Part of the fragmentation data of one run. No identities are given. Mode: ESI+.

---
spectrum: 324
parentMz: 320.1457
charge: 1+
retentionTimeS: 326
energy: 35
moz: [145.164, 185.180, 201.094, 284.150, 302.124]
RelativeIntensity: [21, 44, 38, 31, 999]

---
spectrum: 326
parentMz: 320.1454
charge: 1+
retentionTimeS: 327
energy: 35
moz: [185.132, 201.051, 284.120, 302.149]
RelativeIntensity: [39, 43, 31, 999]

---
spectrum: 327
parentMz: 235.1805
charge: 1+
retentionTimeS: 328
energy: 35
moz: [86.059]
RelativeIntensity: [999]

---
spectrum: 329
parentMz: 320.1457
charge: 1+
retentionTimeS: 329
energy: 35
moz: [145.191, 185.105, 201.121, 284.201, 302.153]
RelativeIntensity: [21, 41, 39, 30, 999]

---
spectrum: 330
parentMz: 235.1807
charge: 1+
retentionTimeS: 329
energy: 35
moz: [86.058]
RelativeIntensity: [999]

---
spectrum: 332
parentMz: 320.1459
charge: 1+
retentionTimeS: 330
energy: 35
moz: [185.125, 201.074, 284.239, 302.127]
RelativeIntensity: [46, 37, 28, 999]

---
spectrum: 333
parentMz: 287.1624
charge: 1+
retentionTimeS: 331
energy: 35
moz: [124.149, 136.895, 143.099, 149.075, 150.914, 176.916, 183.174, 186.932, 188.991, 197.150, 202.886, 212.803, 217.000, 218.968, 225.016, 226.896, 243.027, 254.154, 259.136, 269.172]
RelativeIntensity: [91, 193, 177, 51, 60, 54, 50, 86, 83, 82, 58, 999, 142, 670, 226, 75, 80, 168, 103, 114]

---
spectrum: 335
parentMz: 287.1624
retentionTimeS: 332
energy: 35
moz: [112.138, 124.991, 140.826, 143.121, 151.048, 161.211, 185.098, 191.054, 192.206, 197.239, 205.113, 212.870, 217.082, 219.030, 223.079, 224.929, 231.114, 242.154, 243.031, 255.109, 269.120]
RelativeIntensity: [86, 142, 63, 93, 154, 200, 68, 80, 59, 142, 129, 416, 107, 999, 198, 468, 153, 47, 808, 150, 293]

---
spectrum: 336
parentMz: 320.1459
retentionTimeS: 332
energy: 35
moz: [185.185, 201.190, 284.148, 302.167]
RelativeIntensity: [38, 37, 36, 999]

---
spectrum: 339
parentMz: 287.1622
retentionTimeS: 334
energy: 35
moz: [185.160, 212.883, 218.977, 227.249, 243.047, 251.086, 269.014, 271.266]
RelativeIntensity: [160, 883, 999, 73, 639, 446, 74, 60]

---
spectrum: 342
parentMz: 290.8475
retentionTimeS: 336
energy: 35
moz: [123.002, 206.859]
RelativeIntensity: [24, 999]

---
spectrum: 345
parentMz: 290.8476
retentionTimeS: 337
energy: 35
moz: [123.014, 206.853]
RelativeIntensity: [27, 999]

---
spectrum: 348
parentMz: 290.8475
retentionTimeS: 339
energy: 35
moz: [123.005, 206.853]
RelativeIntensity: [27, 999]

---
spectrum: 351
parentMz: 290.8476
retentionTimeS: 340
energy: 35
moz: [122.914, 206.847]
RelativeIntensity: [27, 999]

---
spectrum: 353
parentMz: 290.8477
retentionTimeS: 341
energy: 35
moz: [122.997, 206.849]
RelativeIntensity: [27, 999]

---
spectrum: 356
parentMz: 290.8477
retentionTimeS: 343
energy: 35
moz: [122.945, 206.867]
RelativeIntensity: [30, 999]

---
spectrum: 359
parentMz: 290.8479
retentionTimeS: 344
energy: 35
moz: [122.992, 206.863]
RelativeIntensity: [22, 999]

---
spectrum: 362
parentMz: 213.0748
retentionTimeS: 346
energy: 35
moz: [195.155, 196.071]
RelativeIntensity: [207, 999]

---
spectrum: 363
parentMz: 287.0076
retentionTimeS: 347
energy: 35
moz: [212.926, 251.032]
RelativeIntensity: [23, 999]

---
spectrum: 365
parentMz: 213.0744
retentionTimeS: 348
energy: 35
moz: [195.141, 196.052]
RelativeIntensity: [199, 999]

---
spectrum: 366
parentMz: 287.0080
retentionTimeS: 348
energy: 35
moz: [213.001, 251.058]
RelativeIntensity: [22, 999]

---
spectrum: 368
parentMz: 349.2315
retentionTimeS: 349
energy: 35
moz: [175.115, 213.136, 251.046, 311.053, 313.060]
RelativeIntensity: [999, 217, 159, 75, 30]

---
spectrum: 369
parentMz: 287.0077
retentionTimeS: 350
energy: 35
moz: [213.044, 251.047]
RelativeIntensity: [22, 999]

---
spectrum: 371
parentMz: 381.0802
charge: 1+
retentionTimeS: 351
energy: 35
moz: [113.025, 209.164, 247.990, 306.861, 312.072, 313.047, 325.077, 344.873, 363.077]
RelativeIntensity: [38, 29, 665, 66, 252, 999, 31, 124, 76]

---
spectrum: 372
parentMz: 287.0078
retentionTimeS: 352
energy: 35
moz: [212.866, 251.029]
RelativeIntensity: [40, 999]

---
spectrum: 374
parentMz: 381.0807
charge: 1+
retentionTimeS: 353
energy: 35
moz: [235.030, 247.958, 290.691, 307.073, 311.978, 313.036, 325.204, 344.785, 363.165, 364.043]
RelativeIntensity: [57, 999, 20, 39, 142, 679, 52, 80, 54, 26]

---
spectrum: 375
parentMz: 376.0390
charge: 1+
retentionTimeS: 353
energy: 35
moz: [308.000]
RelativeIntensity: [999]

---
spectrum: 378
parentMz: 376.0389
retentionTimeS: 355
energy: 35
moz: [307.971]
RelativeIntensity: [999]

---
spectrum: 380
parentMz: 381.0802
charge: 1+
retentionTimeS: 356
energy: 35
moz: [205.169, 206.156, 219.032, 235.156, 248.017, 307.224, 311.932, 312.964, 325.132, 344.935, 363.380]
RelativeIntensity: [80, 31, 46, 46, 311, 37, 442, 999, 138, 36, 56]

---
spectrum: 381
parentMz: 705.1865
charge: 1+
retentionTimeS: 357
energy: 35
moz: [543.148]
RelativeIntensity: [999]

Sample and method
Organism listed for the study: Eucalyptus camaldulensis
Instrument: LTQ-FT (Thermo Fisher Scientific)
Run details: isolate: KDRI2022_SE32_EC0001; tissue: leaf; organism: Eucalyptus camaldulensis
Dataset: Eucalyptus camaldulensis leaf metabolite analysis
Repository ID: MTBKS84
